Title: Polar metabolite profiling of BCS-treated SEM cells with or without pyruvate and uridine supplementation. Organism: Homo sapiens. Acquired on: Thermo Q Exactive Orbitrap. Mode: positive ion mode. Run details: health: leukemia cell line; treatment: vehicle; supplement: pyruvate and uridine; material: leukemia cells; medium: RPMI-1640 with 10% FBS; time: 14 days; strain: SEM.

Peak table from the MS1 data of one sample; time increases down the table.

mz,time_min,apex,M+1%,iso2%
241.203,2.98,4.5e4,-,-
759.212,2.98,4.5e4,-,-
297.153,2.98,4.4e4,-,-
506.255,2.98,4.3e4,-,-
330.007,2.98,4.3e4,-,-
283.077,2.98,4.1e4,-,-
384.293,2.98,3.7e4,-,-
128.051,3.01,3.4e5,-,-
202.180,3.01,2.7e5,-,-
74.060,3.01,2.3e5,-,-
167.094,3.01,1.8e5,-,-
113.071,3.01,1.8e5,-,-
162.102,3.01,7.4e4,-,-
138.055,3.01,7.4e4,-,-
127.055,3.01,7.3e4,-,-
165.065,3.01,7.2e4,-,-
533.442,3.01,6.1e4,-,-
217.092,3.01,5.7e4,-,-
126.055,3.01,5.4e4,-,-
89.071,3.01,5.3e4,-,-
838.618,3.01,5.0e4,-,-
142.050,3.01,4.7e4,-,-
197.092,3.01,4.5e4,-,-
235.117,3.01,4.4e4,-,-
196.060,3.01,4.4e4,-,-
139.086,3.03,1.5e5,-,-
278.073,3.03,1.1e5,-,-
681.475,3.03,7.3e4,-,-
537.019,3.03,6.1e4,-,-
133.101,3.03,4.9e4,-,-
355.061,3.06,2.4e5,-,-
475.072,3.06,1.5e5,-,-
90.091,3.06,1.3e5,-,-
182.092,3.06,8.4e4,-,-
515.411,3.06,6.1e4,-,-
110.060,3.06,5.8e4,-,-
328.108,3.06,5.1e4,-,-
388.252,3.06,4.3e4,-,-
173.164,3.06,4.1e4,-,-
685.195,3.06,4.1e4,-,-
432.278,3.06,3.6e4,-,-
158.117,3.08,4.0e5,-,-
410.040,3.08,1.7e5,-,-
233.914,3.08,8.6e4,-,-
134.081,3.08,8.3e4,-,-
355.979,3.08,5.3e4,-,-
353.934,3.08,4.8e4,-,-
180.065,3.08,4.8e4,-,-
213.148,3.08,4.2e4,-,-
261.120,3.08,4.0e4,-,-
200.055,3.11,2.3e5,-,-
271.092,3.11,2.2e5,-,-
248.077,3.11,1.1e5,-,-
90.055,3.11,1.1e5,-,-
235.912,3.11,7.8e4,-,-
412.036,3.11,7.2e4,-,-
204.086,3.11,5.3e4,-,-
451.067,3.11,5.3e4,-,-
253.179,3.11,5.2e4,-,-
152.128,3.11,4.7e4,-,-
341.041,3.11,4.6e4,-,-
304.247,3.11,4.5e4,-,-
240.152,3.11,4.2e4,-,-
170.081,3.11,4.1e4,-,-
761.984,3.13,1.3e5,37,28
218.080,3.13,7.7e4,-,-
144.065,3.13,6.2e4,-,-
211.132,3.13,4.9e4,-,-
103.955,3.16,7.1e4,-,-
235.059,3.16,5.7e4,-,-
504.886,3.18,8.7e4,-,-
766.939,3.18,4.5e4,-,-
203.175,3.21,1.5e5,-,-
232.117,3.21,1.3e5,-,-
216.050,3.21,1.0e5,-,-
141.066,3.21,8.5e4,-,-
242.222,3.21,6.4e4,-,-
188.091,3.21,6.4e4,-,-
399.062,3.21,6.2e4,-,-
722.503,3.21,5.6e4,-,-
461.205,3.21,3.9e4,-,-
142.122,3.23,3.7e5,11,-
156.065,3.23,3.1e5,-,-
247.166,3.23,3.1e5,-,-
246.169,3.23,2.5e5,-,-
190.107,3.23,1.5e5,-,-
120.065,3.23,9.1e4,-,-
192.086,3.23,5.4e4,-,-
96.044,3.23,5.3e4,-,-
188.128,3.26,4.4e5,-,-
455.176,3.26,1.3e5,-,-
188.079,3.26,9.0e4,-,-
286.127,3.26,6.1e4,-,-
693.986,3.26,5.4e4,-,-
421.319,3.26,5.0e4,-,-
221.138,3.26,4.4e4,-,-
124.112,3.28,1.7e5,-,-
472.913,3.28,1.3e5,-,-
135.080,3.28,7.3e4,-,-
173.092,3.28,5.6e4,-,-
